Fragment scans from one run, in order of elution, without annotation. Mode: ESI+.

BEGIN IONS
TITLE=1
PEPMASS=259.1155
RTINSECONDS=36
259.1162 999
209.0268 24
149.0157 22
236.0037 22
85.0649 18
84.9588 16
236.8829 16
200.1997 15
219.0761 15
160.1500 15
167.0191 15
210.1885 15
257.2675 15
213.0729 15
131.0682 14
215.0386 14
119.0040 13
251.0408 12
256.9095 12
102.1003 12
199.1663 12
246.1100 12
212.0559 11
101.0578 10
135.1146 10
173.0768 10
215.0894 9
221.0070 9
233.0253 9
218.8822 9
137.0100 9
201.9370 9
220.9949 7
214.0802 6
152.9484 6
END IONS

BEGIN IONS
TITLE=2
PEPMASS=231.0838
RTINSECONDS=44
231.0847 999
187.0916 85
171.1351 67
102.1277 62
143.1071 57
161.0077 53
178.1316 53
197.1311 52
153.0860 51
188.9711 51
206.9693 47
149.1310 46
103.0749 44
207.0523 44
179.0168 43
87.0419 42
169.0137 39
170.0718 39
181.0363 39
81.0701 37
202.0498 36
155.0698 34
112.1232 33
89.0575 32
223.0461 30
109.0979 28
209.0386 28
90.9485 27
229.1053 22
END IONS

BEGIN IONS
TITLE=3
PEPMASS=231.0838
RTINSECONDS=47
231.0847 999
87.0424 95
121.0690 56
126.0452 53
137.1368 52
122.0409 51
83.0835 49
215.0808 45
195.1411 42
184.9309 41
151.0166 40
213.0741 40
229.0782 40
95.0858 39
161.0029 39
109.0864 38
181.0305 38
223.0538 38
225.0241 36
186.0757 35
213.1465 35
133.0912 34
168.9255 34
197.1217 31
119.0024 29
END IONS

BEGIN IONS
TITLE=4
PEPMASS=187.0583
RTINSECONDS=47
187.0609 999
181.9508 257
119.9742 218
111.0322 164
145.1044 164
118.9467 154
181.1342 151
159.0081 141
99.0481 129
134.0128 129
164.0619 119
181.9931 116
88.0727 109
170.1183 109
89.0569 106
153.0054 100
159.9649 100
162.9768 100
124.9917 96
137.0598 90
146.9632 84
182.1263 84
100.0417 80
143.0020 71
150.1002 71
143.0476 67
165.1211 55
110.1039 48
END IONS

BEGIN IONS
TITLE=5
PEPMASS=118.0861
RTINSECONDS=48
118.0831 999
77.0251 135
116.0361 48
END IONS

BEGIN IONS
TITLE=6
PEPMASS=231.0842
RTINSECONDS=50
231.0848 999
161.0117 100
207.1432 64
95.0844 49
223.0484 45
153.0113 44
87.0429 43
159.9606 40
137.0130 37
178.1165 37
185.0790 35
149.0147 33
155.0669 32
218.1425 32
187.0963 31
161.0495 29
77.0574 28
97.9874 28
203.0959 27
163.1301 27
207.1190 27
148.0265 25
205.0429 25
133.0190 24
158.0278 23
132.9949 19
209.0383 19
155.0213 14
213.9241 14
END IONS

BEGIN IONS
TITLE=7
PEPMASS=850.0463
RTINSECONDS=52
807.9995 999
809.0037 170
245.9398 138
850.0389 138
675.9800 90
246.9237 77
810.0092 57
247.9342 49
655.9835 39
248.9186 37
243.9427 36
266.9278 36
212.9172 34
676.9891 34
151.0041 33
583.9752 33
257.9614 32
319.9305 31
182.9706 26
317.9390 25
563.9547 24
635.9521 24
693.9879 23
523.9539 23
175.9873 22
337.9428 22
544.0081 22
244.9264 21
433.1361 20
END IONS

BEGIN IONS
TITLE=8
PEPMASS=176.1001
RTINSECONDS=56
87.0432 999
88.0441 114
131.0645 86
105.0115 77
155.0680 71
122.9427 65
104.0116 55
151.0119 52
107.0480 48
167.0212 46
118.9654 40
152.9888 38
125.0299 25
87.9056 22
END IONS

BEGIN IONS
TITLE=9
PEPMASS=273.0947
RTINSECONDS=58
273.0954 999
227.0536 295
237.0623 275
86.0583 245
255.0950 190
81.0315 165
216.0146 165
91.0517 160
99.0455 160
255.1955 160
83.0872 150
87.0427 150
105.0449 150
174.9847 150
181.0406 130
85.1008 125
186.9339 125
268.9329 120
157.1058 95
176.9743 95
247.0501 80
END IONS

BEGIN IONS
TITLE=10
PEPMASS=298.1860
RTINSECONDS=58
87.0439 999
131.0696 609
283.1800 495
175.0962 421
97.1038 299
247.0837 264
263.1541 260
228.0905 224
129.0496 220
265.1301 220
89.0571 208
181.0377 205
109.1117 197
161.0683 197
275.2612 193
124.1169 181
221.1315 181
279.2350 181
195.1216 177
168.0521 173
139.1104 169
243.1222 165
289.1061 161
83.0801 157
241.1653 149
284.0335 142
93.0686 138
220.0024 138
273.1452 138
208.0525 134
209.0357 134
271.0055 134
151.0977 130
261.1775 130
271.0471 130
148.0575 126
END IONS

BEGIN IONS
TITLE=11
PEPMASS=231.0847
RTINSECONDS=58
231.0833 999
184.1197 149
87.0429 109
93.0716 65
181.0384 63
188.9236 63
225.0671 57
143.0028 55
140.9130 54
171.1412 54
179.0213 54
129.0521 52
209.0360 51
218.1385 51
156.0275 49
157.0987 49
176.9848 49
221.8947 48
127.0698 38
177.0220 37
207.9494 37
218.9302 31
77.0044 22
END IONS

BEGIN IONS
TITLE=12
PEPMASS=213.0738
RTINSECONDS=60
213.0738 999
195.1223 353
89.0582 104
133.0803 92
196.1260 49
113.0578 27
202.0959 27
189.1137 26
198.0563 26
111.0838 25
134.0896 25
131.9304 24
107.0696 22
177.1369 21
142.8315 20
99.0771 19
121.1003 19
135.0790 19
119.0490 18
191.9762 18
149.0088 17
195.0350 17
102.9695 17
193.1909 17
158.9907 16
90.9033 13
149.9361 13
194.9841 11
END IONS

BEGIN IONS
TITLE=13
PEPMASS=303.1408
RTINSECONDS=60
303.1444 999
301.1214 552
87.0422 415
181.0364 179
209.0572 164
207.0553 155
165.1264 149
188.1296 149
177.9142 146
225.0607 143
259.1177 137
163.9810 134
173.0797 134
223.0960 134
255.2142 116
113.0625 110
229.2155 104
287.1454 104
149.0972 98
196.9602 98
96.0500 95
257.0995 95
81.0688 92
171.1373 89
245.0448 86
163.0252 83
202.9995 83
194.9832 81
231.0521 81
95.0841 78
223.0287 78
89.0565 75
189.1642 75
195.0136 75
240.1456 72
284.1773 60
END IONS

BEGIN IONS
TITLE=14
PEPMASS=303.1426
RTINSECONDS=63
303.1416 999
301.1291 427
257.1015 188
209.0574 135
118.9719 122
199.1658 122
225.0666 119
255.0949 111
249.1914 109
185.1334 103
87.0459 101
179.0198 101
273.8933 101
227.0589 95
247.0857 90
256.1255 90
236.9856 87
247.0557 87
232.9769 85
154.9477 77
228.0643 77
284.1782 74
204.9987 72
146.9930 69
233.2239 69
247.0108 69
83.0827 66
235.0859 66
197.0477 64
301.1880 64
107.0834 61
164.9489 61
207.0555 58
257.0447 34
END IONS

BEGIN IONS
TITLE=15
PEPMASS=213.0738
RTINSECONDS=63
213.0735 999
195.1253 218
89.0584 191
133.0849 108
196.1274 61
151.0955 39
125.9865 34
195.1727 31
177.0996 25
95.0474 24
85.0273 24
178.1130 24
112.0475 23
140.9986 21
88.0467 20
184.9675 20
200.0964 20
87.0385 17
158.0268 17
102.9692 17
162.0052 17
161.9839 16
188.1090 16
114.9569 15
168.9752 15
107.0720 13
154.1205 11
END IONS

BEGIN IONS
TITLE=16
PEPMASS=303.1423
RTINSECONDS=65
303.1410 999
301.1257 813
227.1950 241
87.0442 223
126.0445 215
199.1555 193
125.0400 175
167.1472 171
229.0300 171
142.0975 167
147.0340 163
243.1174 160
149.0989 156
257.0345 152
196.0569 149
215.0876 149
112.0288 134
137.0145 130
213.9487 130
275.2564 130
171.0599 126
259.8854 126
209.1273 123
86.1072 119
195.8749 119
83.0837 115
183.0839 115
264.0437 115
285.2688 111
298.9095 108
227.0351 104
225.0618 100
295.2226 100
225.0410 89
163.0363 85
173.0933 85
END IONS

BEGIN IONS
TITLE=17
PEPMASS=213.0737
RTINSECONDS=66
213.0744 999
195.1233 313
89.0594 150
133.0883 117
95.0869 73
84.9586 61
196.1304 46
177.1148 35
130.9835 30
179.1848 26
93.0713 25
113.1341 25
203.0564 23
153.1233 22
176.0740 22
139.1110 21
85.1023 21
178.9843 21
116.9679 19
197.1158 19
184.9706 14
158.0250 14
209.0246 13
126.0401 8
END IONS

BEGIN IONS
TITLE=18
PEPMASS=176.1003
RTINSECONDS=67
87.0440 999
88.0482 124
114.9707 87
124.9979 83
147.1257 80
167.0196 66
91.0515 54
158.0036 46
84.9623 43
158.0738 43
106.9855 40
113.0584 40
163.0274 36
84.9487 34
111.1160 34
127.1114 33
152.9887 26
END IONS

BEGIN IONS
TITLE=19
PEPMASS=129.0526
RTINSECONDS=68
129.0517 999
84.9569 65
91.4454 36
80.4792 25
END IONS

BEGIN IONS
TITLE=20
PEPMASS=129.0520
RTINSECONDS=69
129.0544 999
87.0451 113
118.9982 113
88.9525 98
126.0236 95
100.0737 86
112.0739 83
113.0204 48
END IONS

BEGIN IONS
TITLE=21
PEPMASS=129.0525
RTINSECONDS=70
129.0527 999
120.9781 153
127.0371 125
118.0565 119
120.0273 92
97.0048 89
88.9518 76
END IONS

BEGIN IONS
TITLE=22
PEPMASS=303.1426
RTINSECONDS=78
303.1419 999
301.1457 238
207.0474 226
87.0428 124
255.0904 122
279.0960 122
255.1632 102
301.2021 100
131.0816 92
177.0718 92
227.2039 92
137.1347 87
163.0311 87
199.9755 83
234.9739 83
248.0848 83
118.9998 66
201.1880 66
175.1483 63
193.0128 63
206.0062 63
250.9756 61
257.0260 61
275.1532 61
211.0493 58
133.1017 53
212.9460 53
241.1748 53
231.9804 51
275.1044 49
118.0729 44
END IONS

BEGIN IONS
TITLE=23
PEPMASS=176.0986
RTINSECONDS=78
87.0423 999
169.9931 110
85.0991 90
174.0901 77
126.0443 75
107.9946 70
131.0677 70
136.9907 70
87.9425 68
88.9466 66
169.9543 62
119.0008 59
93.0678 57
125.0014 55
134.9725 44
107.0828 42
END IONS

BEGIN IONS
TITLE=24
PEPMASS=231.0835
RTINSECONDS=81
231.0863 999
185.0757 142
193.1256 65
206.1373 65
87.0369 61
129.0502 60
158.0267 60
187.0881 56
209.0371 54
102.1237 51
219.0621 47
185.0473 44
93.0220 26
171.1386 25
END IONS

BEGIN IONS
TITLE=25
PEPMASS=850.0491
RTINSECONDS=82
808.0002 999
809.0121 113
245.9360 107
675.9791 82
850.0466 78
246.9277 55
563.9653 48
227.9279 41
543.9686 38
248.9105 35
810.0043 34
175.9932 33
182.9707 30
359.9506 29
212.9167 29
655.9784 28
299.9311 25
264.9317 24
451.9561 23
232.9228 22
320.9175 22
210.9242 20
END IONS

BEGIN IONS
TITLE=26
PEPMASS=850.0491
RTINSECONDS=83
807.9968 999
809.0059 198
675.9858 124
245.9349 111
246.9216 66
655.9741 58
850.0437 57
359.9395 39
248.9181 34
154.9996 34
254.9698 33
247.9339 32
810.0008 31
360.9483 28
543.9611 28
183.9514 27
266.9340 27
319.9307 25
206.9723 23
693.9835 23
167.9400 22
241.9466 22
212.9146 22
340.9287 22
451.9563 21
299.9330 21
786.1449 21
471.9488 20
END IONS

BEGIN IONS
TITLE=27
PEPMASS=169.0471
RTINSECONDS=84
151.0979 999
169.0481 952
89.0597 288
152.1046 146
139.9824 122
113.1268 106
107.0691 104
122.0401 89
133.0836 81
147.0467 77
125.0377 71
85.9607 69
149.9806 65
106.9619 59
141.0318 59
149.0120 59
125.0199 55
152.0685 53
83.0832 51
167.0554 43
131.9775 37
151.1719 24
END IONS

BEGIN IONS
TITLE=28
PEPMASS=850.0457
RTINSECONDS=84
808.0009 999
809.0014 164
675.9770 135
850.0486 106
245.9347 77
246.9204 63
810.0109 50
212.9167 40
182.9677 39
543.9567 39
431.9497 31
299.9257 30
254.9678 29
175.9878 29
693.9984 28
183.9525 27
243.9475 27
583.9821 27
232.9226 26
247.9283 25
563.9520 25
359.9427 24
248.9153 21
320.9188 21
317.9452 20
END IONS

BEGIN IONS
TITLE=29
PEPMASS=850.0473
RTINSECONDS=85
807.9990 999
809.0015 254
245.9403 118
675.9780 99
246.9221 96
563.9697 90
850.0511 86
655.9814 62
693.9838 58
319.9376 47
299.9230 43
175.9862 40
809.9914 37
451.9548 36
182.9688 33
411.9455 32
266.9281 31
129.0565 31
431.9511 31
263.9489 27
256.9647 26
583.9774 26
471.9567 24
247.9331 22
523.9511 22
523.9807 21
676.9788 21
248.9164 21
END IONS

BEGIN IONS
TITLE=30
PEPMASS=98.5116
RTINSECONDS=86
88.0233 999
96.0091 941
87.0053 562
95.0298 517
END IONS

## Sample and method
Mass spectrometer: maXis
Study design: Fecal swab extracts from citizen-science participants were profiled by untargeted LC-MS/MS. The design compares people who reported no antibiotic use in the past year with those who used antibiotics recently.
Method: RP C18 LC-MS/MS positive, maXis qTOF
Run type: blank
Study: AMG 500 antibiotics 09222016
